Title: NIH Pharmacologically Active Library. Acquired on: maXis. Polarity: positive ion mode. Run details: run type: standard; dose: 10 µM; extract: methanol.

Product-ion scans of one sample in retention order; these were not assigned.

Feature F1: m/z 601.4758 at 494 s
strong (>30%): 98.985 99.008 109.104 121.089 158.152 173.125 225.121 322.152 328.158 413.216 428.313 523.373 536.504 597.338 598.370 599.339 599.354 599.540

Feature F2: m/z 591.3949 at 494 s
strong (>30%): 123.083 149.061 150.855 167.070 195.067 213.076 269.141 389.216 425.151 479.260 480.255 481.277 531.345 532.381 533.377 545.419 588.412 589.407

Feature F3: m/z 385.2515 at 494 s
strong (>30%): 102.018 160.994 274.120 324.327
medium (5-30%): 92.067 109.100 139.074 158.105 161.145 169.100 176.211 215.098 224.200 236.129 273.123 328.108 369.242 383.348

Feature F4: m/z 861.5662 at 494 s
strong (>30%): 149.060 163.116 415.175 471.239 472.240 527.295 527.301 563.227 675.350
medium (5-30%): 107.050 205.123 219.174 332.183 416.178 528.310 731.437 800.536 859.546

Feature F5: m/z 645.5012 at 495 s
strong (>30%): 109.085 135.083 144.085 198.201 206.127 212.183 232.140 265.192 371.241 465.207 468.970 481.286 497.382 499.386 572.568 603.401 624.655 643.408

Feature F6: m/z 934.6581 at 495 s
strong (>30%): 219.176 415.175 471.244 472.234 527.296 528.304 581.234 661.401
medium (5-30%): 159.092 220.182 490.319 563.223 582.240 583.363 639.316 639.429 675.548 693.329

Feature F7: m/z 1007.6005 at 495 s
strong (>30%): 939.594 940.601
medium (5-30%): 226.953 249.174 314.090 323.166 383.208 391.162 403.408 419.189 641.974 661.402 665.365 728.499 939.935 941.567 1002.693 1005.676

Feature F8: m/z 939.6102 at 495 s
strong (>30%): 219.172 220.176 259.175 631.410 661.410 937.582
medium (5-30%): 97.067 260.168 261.967 286.145 321.237 339.291 396.177 434.900 611.094 660.384 662.396 803.500

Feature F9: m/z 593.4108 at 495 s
strong (>30%): 149.061 167.070 213.076 299.278 421.247 479.265 480.256 481.275 533.365 534.384 591.375
medium (5-30%): 177.057 177.123 199.054 242.961 309.129 360.683 590.745

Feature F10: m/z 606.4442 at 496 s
strong (>30%): 176.111 192.066 234.154 276.158 277.168 304.153 305.157 322.163 323.171 324.166 327.079 383.142 434.290 435.296 439.204 495.248 546.414 603.417

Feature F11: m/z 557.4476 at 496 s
strong (>30%): 109.099 135.097 214.999 216.926 227.040 264.282 267.029 275.275 283.260 333.335 381.189 390.347 432.665 499.306 554.336 555.366 555.805 555.848

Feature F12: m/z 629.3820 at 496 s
strong (>30%): 119.087 131.088 147.116 191.184 226.950 271.123 287.018 289.164 307.123 333.193 353.025 354.271 425.229 440.086 555.308 603.898 626.397 627.229

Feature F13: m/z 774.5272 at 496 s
strong (>30%): 219.172 241.094 260.159 333.167 490.239 602.374 714.490 715.473 771.506 771.989 772.033 772.473
medium (5-30%): 121.067 237.057 248.142 259.137 273.160 770.993

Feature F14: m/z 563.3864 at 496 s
strong (>30%): 109.102 158.964 169.821 184.985 236.126 262.860 276.098 395.203 419.743 428.090 446.304 448.013 454.138 485.312 521.310 525.317 549.984 561.393

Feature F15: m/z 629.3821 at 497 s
strong (>30%): 629.374
medium (5-30%): 146.841 158.947 185.116 223.067 231.071 238.226 273.096 276.164 342.139 387.224 400.256 496.300 520.086 567.380 584.922 626.401 627.864

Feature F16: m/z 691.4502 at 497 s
strong (>30%): 187.076 205.085 233.083 251.092 269.102 631.416 688.480 689.499
medium (5-30%): 159.085 177.086 223.098 234.081 252.095 325.169 519.290 535.320 577.372 579.311

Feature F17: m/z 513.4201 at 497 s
strong (>30%): 95.087 95.118 109.025 149.134 161.135 175.113 202.900 285.176 301.347 307.214 334.812 393.366 408.801 442.177 470.338 511.271 511.341 511.397

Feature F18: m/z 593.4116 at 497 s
strong (>30%): 124.119 137.068 143.995 166.068 213.075 214.079 252.883 279.152 300.232 312.318 479.262 480.263 527.447 531.346 590.349 590.407 591.374 591.456

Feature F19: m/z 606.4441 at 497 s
strong (>30%): 65.065 149.095 158.107 266.999 276.160 285.018 322.165 323.177 415.063 418.988 439.191 439.232 440.197 494.289 495.264 496.269 603.396 604.419

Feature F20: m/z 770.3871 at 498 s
strong (>30%): 280.109 312.081
medium (5-30%): 252.113 281.113 313.083
weak (<5%): 219.172 253.117 282.117 314.080

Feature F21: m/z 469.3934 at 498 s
strong (>30%): 128.957 153.142 159.188 184.112 219.210 254.255 258.781 267.830 314.298 323.363 340.118 422.320 427.284 431.404 457.235 466.526 467.300 467.376

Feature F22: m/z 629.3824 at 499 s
strong (>30%): 629.373
medium (5-30%): 95.085 155.019 213.106 239.056 325.015 353.171 385.233 390.285 409.159 424.913 480.737 581.163 589.542 614.075 626.379 627.390 627.673

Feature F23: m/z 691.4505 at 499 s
strong (>30%): 187.074 205.088 251.090 631.419 691.441
medium (5-30%): 133.102 161.097 223.100 233.081 234.089 252.092 269.105 325.165 519.290 571.395 633.432 688.477 689.503

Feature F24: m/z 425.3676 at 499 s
strong (>30%): 109.102 133.880 141.029 159.097 171.063 174.140 191.881 199.141 247.064 247.835 299.147 306.228 311.211 396.859 408.416 412.262 412.355 423.317

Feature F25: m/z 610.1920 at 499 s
strong (>30%): 147.068 167.057 221.085 239.100 267.001 281.051 285.009 286.022 299.068 306.245 327.078 355.069 357.075 400.985 418.991 440.208 495.256 496.272

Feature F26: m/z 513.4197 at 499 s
strong (>30%): 513.419
medium (5-30%): 109.098 120.081 137.138 149.129 173.110 221.153 226.948 255.205 258.109 283.193 285.220 301.800 318.791 363.786 431.214 477.316 511.407

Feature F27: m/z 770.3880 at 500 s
strong (>30%): 280.109 312.081
medium (5-30%): 252.113 281.114 313.083 314.078
weak (<5%): 282.117

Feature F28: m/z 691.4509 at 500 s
strong (>30%): 187.075 205.084 206.090 233.080 251.090 269.102 347.146 519.293 631.413 688.470 689.497
medium (5-30%): 161.093 177.094 189.090 223.098 252.095 579.302 632.429

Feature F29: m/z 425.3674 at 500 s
strong (>30%): 407.291 423.324
medium (5-30%): 97.881 132.986 135.006 147.109 167.088 175.153 185.102 195.109 205.165 310.274 313.250 324.330 365.252 376.362 391.252 408.319

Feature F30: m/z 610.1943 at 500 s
strong (>30%): 147.069 149.043 221.087 222.084 239.097 240.091 266.998 267.996 281.052 283.044 285.010 299.063 355.069 356.075 400.982 401.987 439.200 496.266

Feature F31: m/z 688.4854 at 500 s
strong (>30%): 159.081 187.077 205.085 233.081 251.092 269.102 631.417
medium (5-30%): 119.091 161.096 189.089 223.091 404.197 516.336 580.303 628.463 632.415 685.419 686.439

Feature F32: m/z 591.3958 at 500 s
strong (>30%): 92.059 128.957 137.052 151.033 165.084 165.123 212.064 213.170 243.893 245.103 418.215 419.237 471.369 479.262 480.281 531.374 552.349 589.377

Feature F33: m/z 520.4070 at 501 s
strong (>30%): 149.099 190.121 250.142 278.132
medium (5-30%): 79.048 148.090 150.105 172.105 173.094 175.111 233.135 296.146 381.950 408.267 469.117 469.168 484.378 518.385

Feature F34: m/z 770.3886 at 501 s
strong (>30%): 280.109 281.115 312.082
medium (5-30%): 252.113 253.116 313.084
weak (<5%): 266.094 282.118 314.080

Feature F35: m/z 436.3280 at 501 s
strong (>30%): 380.260 381.263 406.274 420.291
medium (5-30%): 161.193 163.890 175.148 186.904 324.195 350.208 351.219 364.225 365.236 379.257 404.254 407.269 421.291 422.294

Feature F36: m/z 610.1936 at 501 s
strong (>30%): 149.046 221.085 266.999 268.978 281.050 285.011 299.061 300.062 344.981 355.067 356.070 357.068 400.991 402.980
medium (5-30%): 225.042 239.097 282.044 301.062

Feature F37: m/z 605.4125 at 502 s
strong (>30%): 151.081 207.067 225.076 226.077 355.070 434.263 493.280 494.281 495.275 496.300 545.369
medium (5-30%): 197.082 266.997 299.057 433.254 597.796 602.430 603.476

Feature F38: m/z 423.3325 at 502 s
strong (>30%): 391.262 392.263 407.294 408.303 409.306
medium (5-30%): 166.022 198.131 242.850 277.137 351.220 365.253 366.246 375.241 377.243 393.279 394.295 399.886 402.445

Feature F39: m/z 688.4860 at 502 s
strong (>30%): 205.085 233.079 251.091 269.102 516.329 631.416 686.444 688.476
medium (5-30%): 215.065 217.118 223.092 252.097 308.149 404.204 517.328 576.359 629.446 632.426

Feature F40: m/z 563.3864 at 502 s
strong (>30%): 149.134 154.160 158.967 207.063 305.880 326.082 413.233 523.317 560.334 561.394 561.435
medium (5-30%): 189.126 226.951 256.182 275.876 330.007 370.796 407.038

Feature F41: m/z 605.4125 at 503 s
strong (>30%): 133.071 151.078 161.060 179.070 189.057 197.083 207.065 225.077 321.126 433.255 493.278 494.279 545.381 546.387
medium (5-30%): 226.077 281.138 489.326 603.413

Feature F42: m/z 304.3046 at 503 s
strong (>30%): 115.041 144.044 176.039 194.971 195.959 196.968 212.242 222.969 224.962 301.887
medium (5-30%): 79.090 91.058 177.031 197.004 213.254 223.970 225.963 225.981

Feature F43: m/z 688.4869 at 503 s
strong (>30%): 205.085 223.094 226.951 234.153 251.091 269.099 306.134 308.149 404.197 516.331 516.359 572.388 576.355 628.452 629.423 631.420 685.436 686.444

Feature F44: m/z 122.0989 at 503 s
strong (>30%): 106.063 107.074
medium (5-30%): 88.971 89.919 91.055 93.074 103.950 106.082 108.077 108.102

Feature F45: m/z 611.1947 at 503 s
strong (>30%): 147.066 149.045 221.084 239.094 266.999 281.049 285.012 286.010 299.061 355.069 356.077
medium (5-30%): 148.070 240.091 268.975 287.011 301.058 341.014 357.070

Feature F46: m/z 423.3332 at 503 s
strong (>30%): 140.050 163.979 186.089 217.085 231.180 238.162 240.178 268.198 272.238 278.112 291.289 311.183 375.235 375.257 378.265 393.285 407.291 408.293

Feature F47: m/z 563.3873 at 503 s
strong (>30%): 563.381
medium (5-30%): 156.022 158.962 184.888 226.951 283.931 288.172 299.199 322.773 344.861 418.326 418.778 459.460 509.848 521.690 522.409 523.334 561.400

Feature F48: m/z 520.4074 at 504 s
strong (>30%): 108.079 112.895 149.098 151.070 151.822 163.115 173.091 190.121 191.108 208.055 232.128 250.139 278.132 279.138 296.147 320.254 408.279 517.363

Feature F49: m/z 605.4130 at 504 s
strong (>30%): 161.059 179.072 189.055 207.065 225.076 433.254 545.383
medium (5-30%): 133.064 151.075 162.063 226.078 281.047 321.132 434.265 493.275 546.382 547.393 602.452

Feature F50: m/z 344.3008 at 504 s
strong (>30%): 328.262 329.268
medium (5-30%): 171.101 174.088 202.121 230.157 244.167 245.177 258.187 288.221 301.243 314.247 315.249 330.272
weak (<5%): 138.872 181.089 216.138 232.164

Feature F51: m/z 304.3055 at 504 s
strong (>30%): 91.054 115.044 116.048 144.046 176.033 194.968 196.963 210.945 212.237 222.960 223.974 288.983 301.880 302.280
medium (5-30%): 89.042 108.079 151.017 171.104

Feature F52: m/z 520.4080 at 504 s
strong (>30%): 109.068 144.968 149.092 163.112 163.821 191.110 192.111 232.133 250.146 274.146 296.145 518.364
medium (5-30%): 117.082 122.103 134.060 145.105 270.311 271.320

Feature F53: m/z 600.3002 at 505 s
strong (>30%): 280.109 295.130 312.080 313.081 327.105
medium (5-30%): 161.062 165.023 179.076 180.047 207.063 225.077 296.137 314.083 315.069 326.095 328.106 488.295 490.312

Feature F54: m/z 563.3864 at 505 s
strong (>30%): 197.118 267.172 297.181 382.149 561.383 561.421
medium (5-30%): 227.202 250.892 287.986 337.095 338.089 368.187 408.331 449.229 514.766 516.348 559.386 560.388

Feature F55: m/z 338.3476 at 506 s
strong (>30%): 91.053 97.068 100.112 102.090 105.065 111.083 114.093 124.075 125.095 128.147 149.131 164.155 182.089 182.893 187.101 189.169 240.276 241.143

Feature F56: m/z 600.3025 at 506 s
strong (>30%): 295.131 312.080 327.103
medium (5-30%): 180.046 252.113 280.108 296.131 313.085 314.080 326.098 328.105 490.312
weak (<5%): 165.023 181.050 272.757 297.056 297.130 600.296

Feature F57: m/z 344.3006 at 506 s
strong (>30%): 328.261 329.266
medium (5-30%): 132.106 166.070 190.128 198.125 200.060 203.124 230.157 233.166 246.193 273.211 275.228 288.222 312.239 314.258 315.239 330.276

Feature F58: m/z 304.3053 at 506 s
strong (>30%): 91.056 116.050 144.043 176.036 194.967 195.956 196.965 212.237 222.960 224.960 301.888
medium (5-30%): 147.025 174.018 195.217 210.942 223.968 237.947 304.307

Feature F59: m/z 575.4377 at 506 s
strong (>30%): 116.106 158.964 197.141 212.145 221.049 233.193 296.210 337.113 351.176 357.187 386.178 449.235 450.066 463.301 463.422 464.305 546.376 573.411

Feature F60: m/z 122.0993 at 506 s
strong (>30%): 106.068 107.073 108.077
weak (<5%): 120.081

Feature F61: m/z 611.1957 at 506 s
strong (>30%): 147.067 149.043 221.081 281.052 285.008 299.066 355.068 356.071 400.986 402.978
medium (5-30%): 209.012 222.087 223.078 240.104 267.002 287.011 358.066 418.995

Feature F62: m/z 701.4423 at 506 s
strong (>30%): 109.987 114.056 122.116 198.184 216.132 237.115 276.157 320.154 427.789 497.306 529.354 554.365 591.378 645.361 647.421 698.478 698.957 699.470

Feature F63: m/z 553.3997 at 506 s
strong (>30%): 97.068 109.077 123.110 129.985 149.133 153.048 175.163 181.047 284.121 298.341 370.221 419.164 422.320 501.411 550.624 551.372 551.610 551.645

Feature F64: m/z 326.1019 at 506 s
strong (>30%): 268.053 285.072 296.047 297.055 311.071
medium (5-30%): 196.091 199.130 214.058 227.136 242.029 254.197 263.060 269.050 282.065 296.121 298.044 312.077 324.265

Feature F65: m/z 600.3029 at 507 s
strong (>30%): 295.131 312.082
medium (5-30%): 180.048 252.114 280.108 281.110 296.133 313.083 314.078 326.096 327.103
weak (<5%): 328.107 490.315

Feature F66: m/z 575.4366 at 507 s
strong (>30%): 463.300 575.428
medium (5-30%): 139.077 161.129 197.974 232.904 268.208 351.178 391.222 397.719 417.142 420.224 464.302 539.305 573.496
weak (<5%): 181.054 220.169 320.349

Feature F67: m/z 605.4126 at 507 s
strong (>30%): 179.069 207.066 225.077 280.108 295.134 296.133 312.077 313.085 314.081 321.126 329.106 493.276 545.382 602.441 603.446 605.411
medium (5-30%): 315.082 327.107

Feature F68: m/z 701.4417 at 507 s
strong (>30%): 156.943 158.963 165.118 195.131 226.955 240.143 302.136 320.149 321.151 339.177 389.251 416.214 528.315 529.342 584.382 639.545 640.457 699.466

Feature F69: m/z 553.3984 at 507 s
strong (>30%): 109.068 124.083 125.059 153.059 166.060 173.130 199.053 225.038 242.109 255.240 278.029 284.142 420.220 509.398 550.629 551.410 551.623 551.730

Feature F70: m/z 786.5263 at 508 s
strong (>30%): 215.066 229.156 233.075 255.134 279.085 300.156 318.162 346.161 364.165 554.339 555.337 614.372 726.486 727.484 728.497 728.505 783.158
medium (5-30%): 255.158

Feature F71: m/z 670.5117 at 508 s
strong (>30%): 168.981 218.830 334.125 446.245 558.379 668.407
medium (5-30%): 107.969 158.959 197.088 203.964 255.147 294.149 387.874 409.281 428.230 656.956 665.914 667.789

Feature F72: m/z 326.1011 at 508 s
strong (>30%): 268.052 296.049 297.054 311.075
medium (5-30%): 97.010 101.075 120.070 120.086 233.905 241.029 242.052 267.044 269.058 285.075 310.059 312.073 313.078 324.256

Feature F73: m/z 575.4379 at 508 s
strong (>30%): 463.300 464.304
medium (5-30%): 107.969 125.032 129.986 161.096 251.046 307.105 308.115 351.184 352.192 363.179 465.308 497.290 512.434 570.574 572.453 573.396

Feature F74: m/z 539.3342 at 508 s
strong (>30%): 441.216 497.278 498.279
medium (5-30%): 385.157 442.223 497.457 498.337 499.284 539.334
weak (<5%): 129.986 131.147 173.138 235.048 365.178 372.077 441.156 469.811 496.596
